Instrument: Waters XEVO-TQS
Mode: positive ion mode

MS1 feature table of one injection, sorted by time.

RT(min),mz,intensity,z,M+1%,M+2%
2.39,81.939,2.1e6,-,-,-
2.39,135.767,1.5e6,-,-,-
2.39,85.523,1.5e6,-,-,-
2.41,118.613,2.7e6,-,-,-
2.41,84.179,2.7e6,-,-,-
2.41,81.811,2.1e6,-,-,-
2.41,59.409,2.1e6,-,-,-
2.41,135.895,2.1e6,-,-,-
2.41,85.011,1.9e6,-,-,-
2.42,109.333,2.6e6,-,-,-
2.42,122.966,1.9e6,-,-,-
2.42,134.999,1.9e6,-,-,-
2.44,157.785,2.4e6,-,-,-
2.44,120.022,2.3e6,-,-,-
2.44,133.975,2.3e6,-,-,-
2.44,177.882,2.1e6,-,-,-
2.44,70.994,2.1e6,-,-,-
2.44,132.759,2.1e6,-,-,-
2.44,81.747,1.8e6,-,-,-
2.44,218.654,1.7e6,-,-,-
2.44,218.846,1.7e6,-,-,-
2.46,176.922,2.6e6,-,-,-
2.46,67.665,2.4e6,-,-,-
2.46,109.589,2.1e6,-,-,-
2.46,177.306,1.8e6,-,-,-
2.47,279.906,2.6e6,-,-,-
2.47,137.623,2.4e6,-,-,-
2.47,177.114,2.3e6,-,-,-
2.47,132.887,2.3e6,-,-,-
2.47,134.807,2.0e6,-,-,-
2.47,119.318,1.8e6,-,-,-
2.47,197.212,1.5e6,-,-,-
2.47,196.636,1.5e6,-,-,-
2.49,112.213,2.3e6,-,-,-
2.49,196.828,2.2e6,-,-,-
2.49,157.657,2.1e6,-,-,-
2.49,119.766,2.0e6,-,-,-
2.49,158.169,1.9e6,-,-,-
2.49,72.146,1.8e6,-,-,-
2.49,99.732,1.7e6,-,-,-
